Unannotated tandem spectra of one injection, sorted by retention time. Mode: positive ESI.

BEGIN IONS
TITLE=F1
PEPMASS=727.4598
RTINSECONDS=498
727.4606 100
293.2293 1
END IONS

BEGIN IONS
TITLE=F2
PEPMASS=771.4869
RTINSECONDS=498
771.4871 100
149.0683 1
END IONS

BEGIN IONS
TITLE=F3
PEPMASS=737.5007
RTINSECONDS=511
737.5012 100
737.9857 3
END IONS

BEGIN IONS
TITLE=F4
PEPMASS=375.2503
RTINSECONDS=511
375.2507 100
249.1079 5
355.2156 5
END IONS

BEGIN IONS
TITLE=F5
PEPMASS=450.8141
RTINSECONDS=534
369.2959 100
370.3011 31
END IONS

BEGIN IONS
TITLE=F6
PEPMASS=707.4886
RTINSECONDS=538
707.4918 100
END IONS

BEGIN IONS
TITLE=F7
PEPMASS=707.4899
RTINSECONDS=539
707.4899 100
509.2410 2
END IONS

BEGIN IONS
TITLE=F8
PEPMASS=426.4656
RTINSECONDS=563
426.4661 100
424.4529 55
214.2516 12
242.2816 7
310.3042 5
END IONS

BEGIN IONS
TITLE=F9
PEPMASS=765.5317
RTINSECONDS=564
765.5329 100
283.2651 4
END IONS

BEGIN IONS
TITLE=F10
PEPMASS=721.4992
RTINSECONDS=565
721.5067 100
283.2609 11
END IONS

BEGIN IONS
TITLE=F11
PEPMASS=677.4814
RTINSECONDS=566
677.4808 100
283.2607 7
END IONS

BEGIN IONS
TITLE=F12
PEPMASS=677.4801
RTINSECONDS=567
677.4808 100
283.2617 3
END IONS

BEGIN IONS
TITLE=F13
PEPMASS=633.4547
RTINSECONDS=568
633.4559 100
END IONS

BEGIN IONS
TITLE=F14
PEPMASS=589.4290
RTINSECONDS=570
589.4299 100
END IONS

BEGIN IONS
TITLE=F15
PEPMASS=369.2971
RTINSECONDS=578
369.2972 100
106.0864 25
311.2928 24
214.2519 10
354.3363 9
186.2210 7
END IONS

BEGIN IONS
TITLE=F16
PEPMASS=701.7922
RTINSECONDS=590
311.2940 100
177.1136 12
312.2982 12
166.0917 8
144.0749 8
232.1319 7
134.0906 7
133.0873 7
377.2137 7
333.1830 6
267.2683 6
254.1423 5
END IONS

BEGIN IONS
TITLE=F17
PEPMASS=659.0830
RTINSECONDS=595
311.2946 100
312.2950 25
133.0860 18
144.0776 12
177.1111 9
421.2455 8
377.2133 8
166.0892 7
243.1209 7
657.3712 7
210.1148 6
188.1031 6
232.1266 6
375.1967 5
221.1320 5
END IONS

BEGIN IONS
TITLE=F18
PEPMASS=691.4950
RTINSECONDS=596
691.4952 100
311.2846 4
END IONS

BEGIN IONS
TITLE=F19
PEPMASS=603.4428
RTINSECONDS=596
603.4442 100
601.4003 5
END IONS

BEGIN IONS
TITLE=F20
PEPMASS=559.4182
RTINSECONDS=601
559.4179 100
END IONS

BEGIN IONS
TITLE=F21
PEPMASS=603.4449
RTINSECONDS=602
603.4459 100
END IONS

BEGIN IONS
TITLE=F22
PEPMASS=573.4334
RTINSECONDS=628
573.4336 100
571.4214 3
END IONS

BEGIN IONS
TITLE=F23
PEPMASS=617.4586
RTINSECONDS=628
617.4595 100
END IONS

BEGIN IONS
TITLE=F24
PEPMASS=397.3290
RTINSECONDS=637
397.3292 100
228.2685 5
214.2526 2
270.3117 2
242.2820 2
215.2507 1
200.2377 1
END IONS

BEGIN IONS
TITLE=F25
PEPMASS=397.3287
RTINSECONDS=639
397.3274 100
214.2542 7
228.2676 5
END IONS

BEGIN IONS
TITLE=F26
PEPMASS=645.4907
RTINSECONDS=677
645.4915 100
END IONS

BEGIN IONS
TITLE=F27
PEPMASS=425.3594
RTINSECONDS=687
425.3590 100
214.2493 1
256.3036 1
END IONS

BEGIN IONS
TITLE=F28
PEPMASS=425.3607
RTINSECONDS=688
425.3595 100
214.2528 3
242.2851 2
256.3020 2
END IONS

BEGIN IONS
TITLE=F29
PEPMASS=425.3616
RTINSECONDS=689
425.3599 100
214.2513 11
256.3006 7
242.2843 6
END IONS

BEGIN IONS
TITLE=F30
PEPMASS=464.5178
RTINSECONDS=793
464.5168 100
296.3308 9
214.2511 8
270.3103 5
298.3440 5
215.2602 2
END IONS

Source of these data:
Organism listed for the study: Homo sapiens
Mass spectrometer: maXis
Material: child mattress dust
Health: no asthma
Data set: Mattress Dust
